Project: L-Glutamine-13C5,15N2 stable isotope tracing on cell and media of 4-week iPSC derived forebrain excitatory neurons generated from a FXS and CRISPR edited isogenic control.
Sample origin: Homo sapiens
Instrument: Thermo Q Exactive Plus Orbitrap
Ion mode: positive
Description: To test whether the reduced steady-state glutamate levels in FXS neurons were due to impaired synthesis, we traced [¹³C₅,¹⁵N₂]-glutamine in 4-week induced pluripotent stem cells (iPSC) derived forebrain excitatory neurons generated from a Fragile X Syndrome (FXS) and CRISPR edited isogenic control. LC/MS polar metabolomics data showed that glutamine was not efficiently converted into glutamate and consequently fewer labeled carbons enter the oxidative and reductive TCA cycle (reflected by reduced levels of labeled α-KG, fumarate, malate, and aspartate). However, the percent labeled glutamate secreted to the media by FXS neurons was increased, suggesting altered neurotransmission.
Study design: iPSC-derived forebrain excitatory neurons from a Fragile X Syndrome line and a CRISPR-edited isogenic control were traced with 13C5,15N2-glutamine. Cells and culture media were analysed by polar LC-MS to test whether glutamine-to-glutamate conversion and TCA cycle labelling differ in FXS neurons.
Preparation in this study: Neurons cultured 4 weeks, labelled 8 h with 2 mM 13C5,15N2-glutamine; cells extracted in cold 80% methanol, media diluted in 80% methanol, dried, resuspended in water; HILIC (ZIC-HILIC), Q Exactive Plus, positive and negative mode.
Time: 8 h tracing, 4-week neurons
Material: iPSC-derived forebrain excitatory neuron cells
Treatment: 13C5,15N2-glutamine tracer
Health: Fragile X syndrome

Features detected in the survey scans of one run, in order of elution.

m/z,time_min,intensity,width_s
551.205,7.72,2.4e5,7
389.152,7.72,2.2e5,7
288.075,7.72,2.1e5,7
341.174,7.72,1.8e5,8
297.080,7.72,1.7e5,11
126.091,7.72,1.5e5,24
374.158,7.72,1.4e5,7
488.178,7.74,1.0e6,11
411.134,7.74,4.5e5,7
199.056,7.74,4.1e5,11
231.134,7.74,2.6e5,28
322.098,7.74,2.5e5,11
487.182,7.74,2.4e5,10
584.178,7.74,2.2e5,6
75.057,7.74,1.9e5,8
238.108,7.74,1.8e5,8
268.104,7.74,1.7e5,21
218.060,7.74,1.6e5,8
190.071,7.74,1.4e5,11
76.076,7.74,1.2e5,66
79.034,7.76,9.2e5,7
532.195,7.76,4.2e5,10
190.055,7.76,2.7e5,10
251.046,7.76,2.2e5,13
262.077,7.76,1.9e5,10
296.135,7.76,1.9e5,7
214.012,7.76,1.8e5,7
502.161,7.76,1.8e5,14
99.044,7.76,1.4e5,8
297.134,7.79,9.4e5,16
262.096,7.79,9.2e5,16
279.122,7.79,4.4e5,18
120.074,7.79,3.7e5,8
219.573,7.79,3.3e5,11
292.115,7.79,2.9e5,13
202.107,7.79,2.7e5,18
121.093,7.79,1.9e5,11
120.051,7.79,1.8e5,8
297.125,7.81,1.0e6,18
244.085,7.81,7.2e5,18
